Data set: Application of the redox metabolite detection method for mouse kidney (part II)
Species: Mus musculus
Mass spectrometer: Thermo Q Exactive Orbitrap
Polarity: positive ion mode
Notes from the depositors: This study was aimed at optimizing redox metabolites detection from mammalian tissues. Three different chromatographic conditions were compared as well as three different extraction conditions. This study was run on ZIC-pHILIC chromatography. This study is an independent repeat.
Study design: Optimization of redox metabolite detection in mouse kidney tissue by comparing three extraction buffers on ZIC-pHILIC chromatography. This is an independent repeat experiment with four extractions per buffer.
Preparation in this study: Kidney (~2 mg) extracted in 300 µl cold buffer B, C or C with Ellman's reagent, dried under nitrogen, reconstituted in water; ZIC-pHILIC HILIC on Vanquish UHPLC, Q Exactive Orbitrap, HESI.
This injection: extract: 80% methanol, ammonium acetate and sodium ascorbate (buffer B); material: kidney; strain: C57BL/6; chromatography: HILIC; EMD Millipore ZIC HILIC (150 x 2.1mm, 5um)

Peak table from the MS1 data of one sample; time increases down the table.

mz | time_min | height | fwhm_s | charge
272.171 | 9.41 | 3.0e5 | 15 | -
320.052 | 9.41 | 2.6e5 | 12 | -
124.087 | 9.41 | 2.3e5 | 184 | -
170.092 | 9.43 | 8.4e5 | 44 | -
337.142 | 9.43 | 3.4e5 | 15 | -
221.113 | 9.43 | 3.1e5 | 15 | -
155.043 | 9.43 | 2.9e5 | 10 | -
242.113 | 9.43 | 2.5e5 | 10 | -
313.114 | 9.43 | 1.8e5 | 15 | -
761.843 | 9.43 | 1.6e5 | 15 | -
389.203 | 9.43 | 1.6e5 | 10 | -
163.075 | 9.43 | 1.2e5 | 19 | -
326.108 | 9.45 | 7.0e5 | 16 | 1
255.095 | 9.45 | 2.1e5 | 7 | -
433.106 | 9.45 | 2.0e5 | 9 | -
264.127 | 9.45 | 1.6e5 | 15 | -
196.073 | 9.45 | 1.5e5 | 13 | -
364.010 | 9.45 | 1.2e5 | 9 | -
127.086 | 9.45 | 9.6e4 | 7 | -
471.053 | 9.45 | 9.4e4 | 9 | -
230.113 | 9.48 | 7.8e5 | 13 | -
186.087 | 9.48 | 6.0e5 | 15 | -
291.155 | 9.48 | 4.0e5 | 19 | -
356.156 | 9.48 | 2.9e5 | 16 | -
473.120 | 9.48 | 2.6e5 | 10 | -
125.071 | 9.48 | 2.0e5 | 16 | -
346.038 | 9.48 | 1.9e5 | 12 | -
278.124 | 9.48 | 1.8e5 | 16 | -
285.155 | 9.48 | 1.8e5 | 21 | -
382.076 | 9.48 | 1.5e5 | 16 | -
971.199 | 9.48 | 1.5e5 | 6 | -
587.176 | 9.48 | 1.5e5 | 7 | -
262.140 | 9.48 | 1.5e5 | 12 | -
267.108 | 9.48 | 1.4e5 | 10 | -
361.135 | 9.48 | 1.3e5 | 7 | -
365.105 | 9.48 | 1.1e5 | 10 | -
328.011 | 9.48 | 1.1e5 | 13 | -
391.284 | 9.50 | 2.3e5 | 272 | -
477.070 | 9.50 | 2.0e5 | 9 | -
386.068 | 9.50 | 1.9e5 | 9 | -
77.022 | 9.50 | 1.8e5 | 15 | -
246.181 | 9.50 | 1.8e5 | 12 | -
202.071 | 9.50 | 1.7e5 | 23 | -
147.113 | 9.50 | 1.6e5 | 15 | -
91.058 | 9.50 | 1.5e5 | 16 | -
373.172 | 9.50 | 1.1e5 | 10 | -
175.108 | 9.50 | 1.0e5 | 9 | -
375.223 | 9.50 | 9.1e4 | 12 | -
179.048 | 9.53 | 9.4e5 | 15 | -
233.059 | 9.53 | 5.0e5 | 13 | -
198.089 | 9.53 | 3.6e5 | 13 | -
204.134 | 9.53 | 3.4e5 | 15 | -
653.122 | 9.53 | 2.1e5 | 7 | -
245.059 | 9.53 | 2.0e5 | 9 | -
290.087 | 9.53 | 2.0e5 | 16 | -
284.196 | 9.53 | 1.9e5 | 22 | -
327.174 | 9.53 | 1.8e5 | 13 | -
364.186 | 9.53 | 1.7e5 | 15 | -
276.119 | 9.53 | 1.3e5 | 12 | -
238.092 | 9.53 | 1.2e5 | 12 | -
207.159 | 9.53 | 1.2e5 | 16 | -
784.151 | 9.53 | 1.2e5 | 9 | -
305.134 | 9.53 | 1.2e5 | 10 | -
313.175 | 9.53 | 9.2e4 | 12 | -
228.098 | 9.55 | 3.8e5 | 13 | -
352.054 | 9.55 | 3.7e5 | 15 | -
165.088 | 9.55 | 2.6e5 | 32 | -
493.091 | 9.55 | 2.4e5 | 10 | -
286.176 | 9.55 | 1.8e5 | 18 | -
231.134 | 9.55 | 1.8e5 | 12 | -
675.105 | 9.55 | 1.2e5 | 12 | -
284.099 | 9.55 | 1.1e5 | 13 | -
162.099 | 9.55 | 8.7e4 | 13 | -
146.165 | 9.58 | 9.2e5 | 29 | 1
384.115 | 9.58 | 8.3e5 | 13 | 1
76.022 | 9.58 | 4.6e5 | 15 | -
372.151 | 9.58 | 4.2e5 | 13 | -
659.139 | 9.58 | 3.8e5 | 9 | -
519.179 | 9.58 | 3.6e5 | 12 | -
333.165 | 9.58 | 3.0e5 | 12 | -
273.155 | 9.58 | 3.0e5 | 10 | -
347.101 | 9.58 | 2.9e5 | 15 | -
361.100 | 9.58 | 2.8e5 | 15 | -
162.022 | 9.58 | 2.3e5 | 13 | -
516.426 | 9.58 | 2.1e5 | 29 | -
630.227 | 9.58 | 2.0e5 | 10 | -
301.187 | 9.58 | 1.9e5 | 13 | -
544.457 | 9.58 | 1.8e5 | 21 | -
76.020 | 9.58 | 1.7e5 | 18 | -
361.183 | 9.58 | 1.5e5 | 6 | -
303.155 | 9.58 | 1.5e5 | 13 | -
374.203 | 9.58 | 1.4e5 | 13 | -
329.193 | 9.58 | 1.4e5 | 16 | -
403.232 | 9.58 | 1.3e5 | 10 | -
236.222 | 9.58 | 1.1e5 | 13 | -
285.105 | 9.58 | 1.1e5 | 10 | -
175.071 | 9.60 | 9.2e5 | 13 | -
326.171 | 9.60 | 9.2e5 | 13 | -
275.160 | 9.60 | 8.4e5 | 13 | 1
87.044 | 9.60 | 8.2e5 | 15 | -
288.119 | 9.60 | 7.2e5 | 18 | -
194.058 | 9.60 | 6.5e5 | 13 | -
197.041 | 9.60 | 4.2e5 | 15 | -
168.044 | 9.60 | 3.7e5 | 19 | -
146.980 | 9.60 | 3.6e5 | 32 | -
194.084 | 9.60 | 3.5e5 | 38 | -
297.144 | 9.60 | 3.1e5 | 13 | -
289.175 | 9.60 | 2.6e5 | 13 | -
408.162 | 9.60 | 2.6e5 | 15 | -
192.024 | 9.60 | 2.6e5 | 15 | -
110.071 | 9.60 | 2.5e5 | 22 | -
247.165 | 9.60 | 2.5e5 | 16 | -
132.054 | 9.60 | 2.3e5 | 15 | -
379.238 | 9.60 | 2.2e5 | 26 | -
285.090 | 9.60 | 2.1e5 | 10 | -
338.182 | 9.60 | 2.0e5 | 16 | -
174.128 | 9.60 | 1.9e5 | 29 | -
130.086 | 9.60 | 1.8e5 | 26 | -
317.170 | 9.60 | 1.7e5 | 12 | -
172.152 | 9.60 | 1.6e5 | 19 | -
316.150 | 9.60 | 1.3e5 | 10 | -
331.161 | 9.60 | 1.1e5 | 9 | -
447.346 | 9.60 | 1.1e5 | 16 | -
652.210 | 9.60 | 1.1e5 | 9 | -
170.042 | 9.63 | 9.3e5 | 12 | -
545.129 | 9.63 | 8.1e5 | 9 | -
144.982 | 9.63 | 7.3e5 | 211 | -
86.060 | 9.63 | 7.3e5 | 16 | -
425.145 | 9.63 | 6.8e5 | 9 | -
345.127 | 9.63 | 6.2e5 | 15 | -
266.123 | 9.63 | 5.8e5 | 13 | -
152.049 | 9.63 | 5.2e5 | 15 | -
347.156 | 9.63 | 4.8e5 | 21 | -
113.000 | 9.63 | 4.1e5 | 15 | -
245.113 | 9.63 | 2.7e5 | 13 | -
89.107 | 9.63 | 2.2e5 | 15 | -
161.128 | 9.63 | 2.1e5 | 24 | -
427.219 | 9.63 | 1.8e5 | 7 | -
228.111 | 9.63 | 1.8e5 | 6 | -
85.028 | 9.63 | 1.6e5 | 10 | -
564.213 | 9.63 | 1.5e5 | 6 | -
172.072 | 9.63 | 1.5e5 | 13 | -
313.143 | 9.63 | 1.3e5 | 15 | -
480.113 | 9.63 | 1.3e5 | 7 | -
128.107 | 9.63 | 1.2e5 | 25 | -
210.087 | 9.63 | 1.0e5 | 9 | -
129.139 | 9.63 | 8.9e4 | 18 | -
363.169 | 9.65 | 1.0e6 | 13 | 1
301.150 | 9.65 | 5.4e5 | 18 | -
261.155 | 9.65 | 4.3e5 | 13 | -
471.104 | 9.65 | 3.3e5 | 12 | -
260.027 | 9.65 | 3.2e5 | 10 | -
439.142 | 9.65 | 3.1e5 | 12 | -
458.213 | 9.65 | 2.9e5 | 12 | -
567.111 | 9.65 | 2.5e5 | 7 | -
386.239 | 9.65 | 1.9e5 | 10 | -
568.184 | 9.65 | 1.8e5 | 13 | -
290.134 | 9.65 | 1.8e5 | 16 | -
310.176 | 9.65 | 1.8e5 | 13 | -
226.038 | 9.65 | 1.7e5 | 12 | -
234.077 | 9.65 | 1.3e5 | 15 | -
320.144 | 9.65 | 1.2e5 | 10 | -
327.155 | 9.65 | 1.1e5 | 9 | -
149.057 | 9.67 | 1.1e6 | 15 | -
154.074 | 9.67 | 7.2e5 | 15 | -
331.111 | 9.67 | 7.2e5 | 12 | -
314.182 | 9.67 | 6.2e5 | 15 | -
131.034 | 9.67 | 4.6e5 | 15 | -
118.065 | 9.67 | 3.8e5 | 18 | -
249.054 | 9.67 | 3.5e5 | 16 | -
176.055 | 9.67 | 2.8e5 | 19 | -
130.055 | 9.67 | 2.7e5 | 12 | -
440.198 | 9.67 | 2.6e5 | 9 | -
152.128 | 9.67 | 1.8e5 | 22 | -
299.171 | 9.67 | 1.7e5 | 10 | -
255.134 | 9.67 | 1.6e5 | 43 | -
288.105 | 9.67 | 1.6e5 | 10 | -
172.116 | 9.67 | 1.6e5 | 26 | -
186.007 | 9.67 | 1.5e5 | 10 | -
123.040 | 9.67 | 1.4e5 | 66 | -
287.135 | 9.67 | 1.1e5 | 6 | -
562.095 | 9.70 | 4.9e5 | 13 | -
629.136 | 9.70 | 4.0e5 | 13 | -
348.088 | 9.70 | 1.5e5 | 18 | -
333.117 | 9.72 | 7.7e5 | 10 | -
254.019 | 9.72 | 6.6e5 | 12 | -
222.079 | 9.72 | 5.8e5 | 13 | -
119.085 | 9.72 | 5.6e5 | 523 | -
703.575 | 9.72 | 5.5e5 | 59 | -
668.156 | 9.72 | 5.4e5 | 10 | -
470.144 | 9.72 | 5.1e5 | 12 | -
320.037 | 9.72 | 4.8e5 | 12 | -
216.052 | 9.72 | 3.9e5 | 13 | -
491.157 | 9.72 | 3.8e5 | 10 | -
347.085 | 9.72 | 3.7e5 | 9 | -
214.091 | 9.72 | 3.3e5 | 25 | -
883.211 | 9.72 | 2.8e5 | 7 | -
426.183 | 9.72 | 2.7e5 | 7 | -
735.573 | 9.72 | 2.5e5 | 7 | -
427.151 | 9.72 | 2.4e5 | 13 | -
